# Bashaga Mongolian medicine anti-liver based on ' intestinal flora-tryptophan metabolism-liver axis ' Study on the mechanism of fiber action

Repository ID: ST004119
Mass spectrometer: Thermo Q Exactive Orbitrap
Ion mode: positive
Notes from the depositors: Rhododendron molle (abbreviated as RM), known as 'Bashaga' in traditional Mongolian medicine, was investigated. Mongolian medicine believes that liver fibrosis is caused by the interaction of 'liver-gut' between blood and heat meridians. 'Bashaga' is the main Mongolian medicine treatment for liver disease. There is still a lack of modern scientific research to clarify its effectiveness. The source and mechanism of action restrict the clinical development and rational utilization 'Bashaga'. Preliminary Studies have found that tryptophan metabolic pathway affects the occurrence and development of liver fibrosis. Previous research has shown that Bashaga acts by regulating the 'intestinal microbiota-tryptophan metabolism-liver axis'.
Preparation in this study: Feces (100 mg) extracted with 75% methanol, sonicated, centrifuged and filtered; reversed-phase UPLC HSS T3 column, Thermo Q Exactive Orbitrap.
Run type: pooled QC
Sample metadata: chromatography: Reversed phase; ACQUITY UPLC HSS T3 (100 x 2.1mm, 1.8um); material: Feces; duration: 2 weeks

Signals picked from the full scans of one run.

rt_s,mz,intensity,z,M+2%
62,220.9437,2.4e5,-,-
62,248.9384,2.1e5,-,-
62,320.9469,1.8e5,-,-
64,131.1294,1.7e6,-,-
64,129.1389,1.7e6,1,-
64,126.1029,1.4e6,-,-
64,161.1286,9.4e5,-,-
64,230.8902,8.5e5,-,-
64,317.9010,6.4e5,-,-
64,215.1506,6.0e5,-,-
64,230.9279,5.7e5,-,-
64,251.9515,5.6e5,-,-
64,114.1030,5.4e5,-,-
64,109.0766,5.3e5,-,-
64,204.9284,5.1e5,-,-
64,386.8833,4.3e5,-,-
64,271.9166,4.2e5,-,-
64,204.1346,3.8e5,-,-
64,290.9140,3.2e5,-,-
66,205.1913,1.6e6,-,-
66,215.0880,1.5e6,-,-
66,317.1154,1.2e6,-,-
66,130.1229,9.0e5,-,-
66,174.1604,5.3e5,-,-
69,168.0771,1.6e6,-,-
69,239.1505,1.5e6,-,-
69,170.0927,3.7e5,-,-
69,248.1608,2.3e5,-,-
71,182.0928,1.8e6,-,-
71,309.1659,1.4e6,-,-
71,156.1499,8.6e5,-,-
71,110.0718,6.3e5,-,-
71,167.1182,3.8e5,-,-
73,106.0505,2.0e6,-,-
73,194.1391,5.9e5,-,-
73,259.0695,5.3e5,-,-
75,134.1179,2.4e6,-,-
75,269.1611,2.3e6,-,-
75,167.0739,1.9e6,-,-
75,262.0496,1.8e6,-,-
75,273.1447,1.8e6,-,-
75,304.1506,1.6e6,-,-
75,291.1553,1.3e6,-,-
75,149.9406,1.2e6,-,-
75,134.0451,1.1e6,-,-
75,265.0233,1.1e6,-,-
75,392.1666,9.1e5,-,-
75,349.1607,6.4e5,-,-
75,319.1507,6.3e5,-,-
75,293.1709,6.0e5,-,-
75,280.1296,5.5e5,-,-
75,136.0971,5.1e5,-,-
75,272.1970,4.9e5,-,-
75,232.1409,3.3e5,-,-
75,274.1403,3.0e5,-,-
77,200.0444,2.3e6,-,-
77,132.0658,2.3e6,-,-
77,282.0872,2.1e6,-,-
77,192.0556,2.1e6,-,-
77,193.1187,2.0e6,-,-
77,249.1270,1.8e6,-,-
77,258.1099,1.7e6,-,-
77,272.9637,1.6e6,-,-
77,192.1232,1.6e6,-,-
77,260.1971,1.5e6,-,-
77,194.1026,1.3e6,-,-
77,134.0603,1.3e6,-,-
77,305.1248,1.3e6,-,-
77,303.1553,1.3e6,-,-
77,333.1658,1.3e6,-,-
77,131.9301,1.1e6,-,-
77,239.1392,1.1e6,-,-
77,247.1655,1.1e6,-,-
77,321.1295,9.6e5,-,-
77,214.1188,9.5e5,-,-
77,255.1454,9.4e5,-,-
77,219.1342,9.3e5,-,-
77,302.1349,9.1e5,-,-
77,196.1084,8.7e5,-,-
77,246.1565,8.5e5,-,-
77,230.1866,8.4e5,-,-
77,308.1342,7.4e5,-,-
77,261.1448,7.3e5,-,-
77,272.1244,7.3e5,-,-
77,276.1672,7.3e5,-,-
77,262.1400,7.2e5,-,-
77,217.1549,7.2e5,-,-
77,303.1777,7.2e5,-,-
77,234.1087,6.7e5,-,-
77,215.9718,6.6e5,-,-
77,286.1764,6.6e5,-,-
77,286.1400,6.1e5,-,-
77,289.1873,5.8e5,-,-
77,158.0928,5.4e5,-,-
77,239.1142,5.4e5,-,-
77,220.9745,5.4e5,-,-
77,216.0635,5.2e5,-,-
77,210.0433,5.1e5,-,-
77,244.1295,4.9e5,-,-
77,296.1343,4.8e5,-,-
